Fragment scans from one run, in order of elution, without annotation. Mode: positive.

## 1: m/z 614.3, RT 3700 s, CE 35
n|m/e|Abund
1|199.2|8
2|223.2|8
3|226.1|11
4|230.2|7
5|309.4|11
6|341.2|7
7|410.4|6
8|412.4|8
9|425.2|9
10|429.4|9
11|438.3|8
12|471.3|10
13|507.5|17
14|538.3|7
15|543.3|7
16|546.6|18
17|551.6|13
18|554.5|13
19|555.9|10
20|567.8|60
21|568.4|17
22|569.2|8
23|570.3|8
24|572.7|24
25|577.6|37
26|587.0|18
27|596.3|100
28|596.9|34

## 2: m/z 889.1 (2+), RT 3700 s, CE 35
n|m/e|Abund
1|424.3|6
2|455.4|5
3|483.6|5
4|484.2|19
5|598.4|6
6|629.3|12
7|701.9|5
8|757.8|23
9|766.9|4
10|780.2|6
11|814.8|11
12|823.5|100
13|824.5|18
14|825.5|4
15|839.1|21
16|839.8|26
17|872.0|8
18|936.6|6
19|938.5|57
20|939.5|6
21|953.7|8
22|1066.8|6
23|1148.6|5
24|1179.7|4
25|1276.5|8
26|1293.7|63
27|1332.5|9
28|1463.8|10

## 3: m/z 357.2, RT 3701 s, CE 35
n|m/e|Abund
1|136.9|3
2|204.0|5
3|209.1|2
4|239.4|3
5|245.3|3
6|263.3|2
7|283.2|3
8|311.2|3
9|316.1|3
10|321.2|13
11|327.1|5
12|329.3|2
13|339.2|100
14|348.1|3

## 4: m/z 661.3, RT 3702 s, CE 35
n|m/e|Abund
1|325.1|17
2|357.1|9
3|464.1|7
4|490.2|3
5|494.2|2
6|496.1|10
7|499.3|5
8|508.2|12
9|522.3|3
10|526.4|3
11|538.2|2
12|573.4|3
13|585.3|8
14|611.3|3
15|622.4|4
16|624.8|5
17|629.3|100
18|643.3|63

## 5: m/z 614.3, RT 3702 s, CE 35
n|m/e|Abund
1|209.0|19
2|270.3|30
3|283.5|13
4|291.2|22
5|332.8|20
6|334.3|49
7|339.1|48
8|387.9|14
9|397.1|20
10|412.1|19
11|425.4|14
12|428.5|33
13|448.1|27
14|461.2|16
15|472.2|20
16|497.2|16
17|516.2|14
18|537.3|25
19|560.1|51
20|570.4|35
21|576.2|16
22|578.7|26
23|582.4|34
24|584.6|56
25|595.9|100
26|597.1|70
27|604.3|71
28|614.0|33

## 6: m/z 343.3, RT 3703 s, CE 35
n|m/e|Abund
1|156.1|3
2|301.2|3
3|307.2|4
4|325.3|100

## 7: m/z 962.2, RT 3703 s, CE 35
n|m/e|Abund
1|361.0|43
2|590.2|100
3|614.4|30
4|674.0|63
5|783.6|74
6|821.5|23
7|942.7|48

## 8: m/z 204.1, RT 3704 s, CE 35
n|m/e|Abund
1|69.8|24
2|95.8|8
3|113.8|23
4|125.9|11
5|135.0|100
6|137.9|10
7|143.9|9
8|150.0|3
9|156.0|8
10|162.1|3
11|168.0|31
12|186.0|14

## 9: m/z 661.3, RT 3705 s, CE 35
n|m/e|Abund
1|287.1|3
2|325.2|7
3|337.5|2
4|357.1|11
5|464.1|2
6|492.4|2
7|494.3|4
8|496.3|11
9|508.3|17
10|522.3|4
11|585.2|3
12|611.3|3
13|612.6|2
14|625.3|2
15|628.7|4
16|629.3|100
17|642.6|5
18|643.2|51

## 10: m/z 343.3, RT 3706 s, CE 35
n|m/e|Abund
1|214.2|4
2|296.9|2
3|307.3|3
4|325.2|100

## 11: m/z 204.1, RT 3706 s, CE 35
n|m/e|Abund
1|69.9|24
2|95.9|8
3|110.0|2
4|113.9|32
5|125.9|20
6|134.9|100
7|138.0|14
8|143.9|16
9|144.9|2
10|150.0|3
11|156.0|12
12|162.0|2
13|168.0|40
14|185.9|16

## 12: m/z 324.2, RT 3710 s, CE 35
n|m/e|Abund
1|212.1|4
2|268.1|100

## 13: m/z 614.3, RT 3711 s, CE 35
n|m/e|Abund
1|189.0|24
2|269.1|18
3|281.0|5
4|307.7|17
5|329.0|71
6|371.2|18
7|382.1|14
8|384.4|48
9|398.2|27
10|430.5|8
11|438.8|8
12|439.4|13
13|441.5|12
14|495.3|9
15|510.5|8
16|516.9|10
17|518.0|7
18|523.7|68
19|542.3|26
20|555.0|90
21|573.0|16
22|579.3|11
23|581.9|14
24|597.3|65
25|604.8|100

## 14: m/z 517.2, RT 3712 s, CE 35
n|m/e|Abund
1|198.2|5
2|255.2|7
3|265.3|7
4|271.0|20
5|297.3|6
6|317.1|20
7|325.5|8
8|335.1|11
9|337.4|5
10|353.1|32
11|364.4|7
12|365.1|5
13|369.4|7
14|371.1|100
15|385.0|10
16|388.5|6
17|401.5|16
18|409.5|7
19|413.0|14
20|427.3|22
21|443.3|15
22|445.1|10
23|471.3|34
24|480.1|13
25|481.5|8
26|484.3|6
27|499.2|74
28|500.1|18

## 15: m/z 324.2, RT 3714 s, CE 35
n|m/e|Abund
1|212.1|3
2|268.2|100

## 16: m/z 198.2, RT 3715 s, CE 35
n|m/e|Abund
1|66.9|16
2|68.8|48
3|71.0|9
4|71.9|15
5|78.9|22
6|80.9|43
7|82.8|97
8|84.9|11
9|85.9|22
10|92.9|36
11|95.0|53
12|96.9|100
13|100.0|27
14|107.0|55
15|109.0|14
16|110.9|22
17|114.0|32
18|121.0|42
19|125.0|16
20|128.0|29
21|135.1|10
22|142.1|9
23|151.9|32
24|156.1|23
25|163.0|18
26|170.1|16
27|180.0|45
28|181.0|14

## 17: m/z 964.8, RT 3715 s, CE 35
n|m/e|Abund
1|271.1|100
2|706.1|94
3|836.2|69
4|909.9|41
5|928.1|69
6|935.8|66

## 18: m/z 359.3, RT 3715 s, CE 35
n|m/e|Abund
1|175.2|5
2|177.2|3
3|233.3|3
4|247.1|4
5|251.3|4
6|255.1|3
7|258.7|4
8|265.3|3
9|271.4|5
10|285.1|3
11|296.1|2
12|297.3|2
13|313.1|12
14|314.3|3
15|315.2|3
16|317.6|4
17|323.3|17
18|330.0|2
19|331.1|3
20|335.9|2
21|341.2|100
22|342.2|2

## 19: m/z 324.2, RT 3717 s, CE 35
n|m/e|Abund
1|212.1|3
2|268.1|100

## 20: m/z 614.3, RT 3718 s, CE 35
n|m/e|Abund
1|240.0|40
2|258.9|19
3|269.8|62
4|284.2|41
5|320.4|26
6|361.1|29
7|420.8|48
8|434.4|64
9|435.3|36
10|441.4|32
11|452.5|68
12|497.7|23
13|518.1|20
14|535.5|42
15|539.0|28
16|542.1|33
17|554.0|58
18|555.5|42
19|566.5|27
20|568.8|100
21|573.2|85
22|575.5|21
23|576.4|57
24|578.1|36
25|579.2|42
26|583.1|94
27|596.0|34
28|597.5|24

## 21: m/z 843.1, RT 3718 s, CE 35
n|m/e|Abund
1|287.0|32
2|317.2|34
3|353.3|30
4|440.2|100
5|553.9|34
6|583.3|22
7|587.1|31
8|604.1|22
9|615.2|12
10|616.2|14
11|632.5|40
12|681.5|20
13|682.6|12
14|683.4|27
15|687.6|35
16|717.2|20
17|758.9|18
18|781.1|34
19|794.9|34
20|796.8|22
21|806.1|18
22|833.8|8
23|839.9|29

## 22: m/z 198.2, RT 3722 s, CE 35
n|m/e|Abund
1|66.9|15
2|68.9|45
3|70.8|15
4|71.9|16
5|78.9|19
6|80.8|42
7|83.0|100
8|84.9|9
9|85.9|16
10|93.0|37
11|95.0|46
12|96.9|97
13|99.9|32
14|107.0|58
15|109.0|14
16|111.0|29
17|114.0|34
18|121.0|40
19|125.0|15
20|128.0|35
21|135.0|18
22|138.1|10
23|142.1|13
24|152.0|28
25|156.1|19
26|163.1|13
27|180.1|44
28|181.1|10

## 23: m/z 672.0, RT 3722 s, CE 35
n|m/e|Abund
1|242.2|35
2|287.0|82
3|294.5|92
4|369.2|51
5|383.3|70
6|469.5|45
7|491.2|92
8|509.4|50
9|514.5|77
10|563.3|59
11|571.0|34
12|575.2|86
13|581.5|40
14|583.0|42
15|592.0|41
16|606.3|39
17|619.5|44
18|621.5|41
19|623.2|33
20|625.4|73
21|636.1|42
22|642.5|39
23|645.1|51
24|649.5|41
25|653.5|70
26|654.4|100
27|655.9|42
28|657.9|62

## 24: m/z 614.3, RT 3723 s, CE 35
n|m/e|Abund
1|254.0|8
2|277.3|12
3|336.1|10
4|352.9|5
5|362.7|8
6|366.1|6
7|394.3|27
8|400.4|10
9|421.1|5
10|426.5|11
11|435.4|6
12|442.5|17
13|451.6|6
14|452.2|9
15|456.2|6
16|479.4|7
17|480.4|12
18|501.6|22
19|505.6|14
20|514.8|7
21|537.2|6
22|543.9|10
23|555.5|7
24|567.6|45
25|570.6|19
26|573.1|21
27|579.3|8
28|596.2|100

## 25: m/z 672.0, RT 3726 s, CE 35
n|m/e|Abund
1|238.9|25
2|341.1|37
3|344.3|44
4|369.4|63
5|383.3|44
6|397.3|27
7|412.3|38
8|441.3|32
9|448.3|55
10|455.3|53
11|471.0|28
12|490.5|45
13|532.2|32
14|545.7|26
15|558.7|91
16|567.3|28
17|596.4|31
18|597.4|59
19|599.5|33
20|611.2|23
21|613.6|51
22|625.3|37
23|635.4|100
24|639.3|81
25|652.9|82
26|654.1|30
27|656.0|26
28|659.8|33

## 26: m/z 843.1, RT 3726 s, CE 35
n|m/e|Abund
1|271.2|14
2|369.3|41
3|409.0|15
4|467.4|8
5|489.2|38
6|512.9|9
7|552.6|23
8|555.5|30
9|597.4|34
10|615.2|10
11|620.2|29
12|630.5|38
13|639.5|18
14|651.3|20
15|723.5|29
16|751.3|37
17|762.4|34
18|807.8|20
19|813.3|29
20|815.3|100
21|825.4|48
22|837.9|56

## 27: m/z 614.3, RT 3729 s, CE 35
n|m/e|Abund
1|185.0|25
2|191.1|35
3|193.0|19
4|293.2|28
5|294.1|29
6|317.9|18
7|369.7|26
8|380.0|59
9|411.4|44
10|425.6|21
11|434.3|40
12|438.3|42
13|455.7|100
14|456.3|29
15|479.7|44
16|483.4|33
17|486.9|38
18|487.7|59
19|540.3|63
20|551.5|36
21|557.9|15
22|562.1|41
23|564.3|29
24|577.7|79
25|578.6|38
26|582.8|61
27|597.1|56
28|606.0|35

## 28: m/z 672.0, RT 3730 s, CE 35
n|m/e|Abund
1|271.1|35
2|285.1|20
3|333.6|21
4|353.1|22
5|395.3|33
6|397.3|25
7|435.9|22
8|439.3|42
9|458.3|29
10|466.4|31
11|501.0|40
12|530.3|35
13|563.3|78
14|584.3|44
15|597.2|34
16|598.2|22
17|601.2|28
18|610.6|22
19|625.5|32
20|627.0|60
21|628.2|23
22|634.1|25
23|635.1|100
24|635.9|38
25|637.5|61
26|653.5|64
27|654.2|28
28|662.0|37

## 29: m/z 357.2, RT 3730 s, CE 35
n|m/e|Abund
1|199.0|3
2|297.2|2
3|316.0|3
4|321.2|12
5|339.3|100

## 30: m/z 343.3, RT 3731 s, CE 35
n|m/e|Abund
1|307.3|3
2|325.2|100

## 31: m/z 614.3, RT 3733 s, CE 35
n|m/e|Abund
1|177.0|22
2|253.4|14
3|311.2|17
4|333.2|30
5|367.0|25
6|407.4|23
7|415.3|20
8|425.1|49
9|482.1|16
10|484.1|19
11|494.2|19
12|495.4|30
13|499.6|26
14|514.2|31
15|533.3|32
16|540.2|39
17|547.5|17
18|554.2|40
19|563.8|16
20|567.7|24
21|569.2|23
22|575.8|16
23|577.1|47
24|578.3|88
25|579.0|16
26|596.6|100
27|597.3|30
28|605.7|34

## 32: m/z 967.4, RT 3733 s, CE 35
n|m/e|Abund
1|355.4|14
2|667.3|45
3|804.4|34
4|805.4|16
5|836.8|16
6|856.8|20
7|859.3|36
8|895.8|30
9|902.9|100
10|921.3|41
11|924.3|37
12|937.6|46
13|940.4|52
14|950.3|9
15|967.5|15

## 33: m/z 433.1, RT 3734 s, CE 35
n|m/e|Abund
1|271.0|100
2|414.4|2
3|415.2|4

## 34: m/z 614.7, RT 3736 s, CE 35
n|m/e|Abund
1|197.1|56
2|236.0|48
3|309.4|45
4|313.2|24
5|329.3|21
6|353.1|78
7|368.3|21
8|388.3|25
9|389.5|18
10|403.4|25
11|411.1|19
12|420.5|19
13|441.5|27
14|462.9|36
15|469.5|20
16|482.5|16
17|483.4|22
18|523.9|25
19|552.6|31
20|554.6|22
21|555.9|17
22|561.1|22
23|568.5|20
24|570.3|25
25|584.0|17
26|592.3|21
27|597.0|98
28|605.3|100

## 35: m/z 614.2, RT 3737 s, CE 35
n|m/e|Abund
1|303.9|28
2|309.3|16
3|317.1|14
4|322.0|19
5|338.5|44
6|339.4|15
7|352.6|11
8|371.3|28
9|381.0|27
10|381.8|16
11|392.8|12
12|395.9|20
13|399.6|24
14|410.3|24
15|455.3|17
16|456.3|21
17|461.7|32
18|512.3|42
19|526.6|23
20|555.4|11
21|564.5|20
22|568.6|22
23|573.4|31
24|578.3|14
25|582.2|16
26|595.5|78
27|596.6|100
28|605.5|18

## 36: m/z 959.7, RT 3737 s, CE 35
n|m/e|Abund
1|539.3|19
2|642.6|41
3|795.5|34
4|845.9|33
5|857.8|46
6|861.2|17
7|897.1|48
8|913.4|100
9|923.2|14

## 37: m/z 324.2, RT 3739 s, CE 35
n|m/e|Abund
1|212.1|3
2|268.1|100

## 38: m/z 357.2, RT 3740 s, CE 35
n|m/e|Abund
1|283.3|3
2|303.2|4
3|315.8|4
4|321.1|12
5|339.2|100

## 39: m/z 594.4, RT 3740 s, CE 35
n|m/e|Abund
1|205.0|27
2|259.0|36
3|265.2|100
4|295.0|72
5|312.3|24
6|343.4|19
7|361.5|19
8|369.2|31
9|373.1|42
10|379.3|52
11|409.3|34
12|413.2|19
13|422.0|20
14|440.5|41
15|447.1|51
16|459.2|27
17|486.6|53
18|497.9|20
19|499.1|24
20|515.4|23
21|528.2|16
22|531.2|41
23|534.2|18
24|548.2|18
25|552.7|17
26|558.8|18
27|564.6|17
28|576.5|78

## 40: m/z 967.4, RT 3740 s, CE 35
n|m/e|Abund
1|421.1|33
2|633.0|12
3|721.2|21
4|892.0|50
5|895.2|100
6|908.6|13
7|920.4|56
8|948.8|29
9|950.2|35

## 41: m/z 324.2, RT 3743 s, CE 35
n|m/e|Abund
1|212.1|3
2|268.2|100

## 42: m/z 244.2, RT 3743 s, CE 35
n|m/e|Abund
1|226.1|100

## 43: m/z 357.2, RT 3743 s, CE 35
n|m/e|Abund
1|209.0|5
2|315.7|4
3|321.2|10
4|339.3|100

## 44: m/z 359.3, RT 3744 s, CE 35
n|m/e|Abund
1|151.1|4
2|211.0|2
3|227.1|4
4|241.6|4
5|269.4|2
6|271.2|7
7|285.2|3
8|288.0|4
9|299.2|4
10|309.6|2
11|311.1|4
12|313.2|10
13|323.3|10
14|324.2|2
15|341.2|100
16|342.5|2

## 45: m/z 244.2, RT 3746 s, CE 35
n|m/e|Abund
1|226.1|100

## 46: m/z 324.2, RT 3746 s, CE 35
n|m/e|Abund
1|212.1|3
2|268.1|100

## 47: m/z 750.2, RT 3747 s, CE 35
n|m/e|Abund
1|371.1|33
2|396.5|10
3|417.3|33
4|425.2|32
5|439.0|29
6|441.5|19
7|473.2|40
8|482.9|12
9|485.2|13
10|493.1|12
11|497.2|22
12|511.0|23
13|615.3|17
14|634.4|27
15|643.8|28
16|678.3|39
17|696.7|16
18|704.0|22
19|714.5|36
20|715.5|16
21|719.3|12
22|720.5|100
23|722.1|18
24|731.2|40
25|732.0|26
26|732.7|11
27|733.6|54
28|734.7|13

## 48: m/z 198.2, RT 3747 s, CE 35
n|m/e|Abund
1|66.8|22
2|68.8|51
3|70.9|13
4|71.9|25
5|78.9|28
6|80.8|41
7|82.8|100
8|85.9|22
9|92.9|51
10|94.9|60
11|96.9|86
12|99.9|25
13|107.0|66
14|109.0|18
15|111.0|46
16|114.0|47
17|121.0|52
18|124.0|11
19|125.0|28
20|128.0|36
21|135.0|9
22|141.9|10
23|151.9|35
24|156.1|17
25|163.1|45
26|170.0|10
27|180.1|58
28|181.1|46

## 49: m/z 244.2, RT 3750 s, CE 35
n|m/e|Abund
1|226.1|100

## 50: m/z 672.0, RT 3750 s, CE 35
n|m/e|Abund
1|204.9|27
2|250.0|28
3|313.1|37
4|338.8|10
5|381.3|11
6|384.3|25
7|409.3|26
8|415.4|11
9|431.3|58
10|435.5|21
11|460.2|15
12|465.1|10
13|469.5|46
14|492.3|23
15|523.1|24
16|527.1|54
17|567.7|10
18|573.5|28
19|574.1|20
20|597.7|23
21|607.3|100
22|618.3|14
23|626.2|24
24|635.7|11
25|637.3|32
26|639.5|36
27|653.6|73
28|654.8|24

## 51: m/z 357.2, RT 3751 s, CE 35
n|m/e|Abund
1|199.1|2
2|213.1|3
3|245.3|3
4|283.2|2
5|315.9|2
6|321.2|9
7|339.2|100

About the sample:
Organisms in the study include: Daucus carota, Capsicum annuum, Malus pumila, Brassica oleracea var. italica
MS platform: LTQ-FT (Thermo Fisher Scientific)
This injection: tissue: fruit; isolate: KDRI2022_SE62_KP015; organism: Fragaria x ananassa
Dataset: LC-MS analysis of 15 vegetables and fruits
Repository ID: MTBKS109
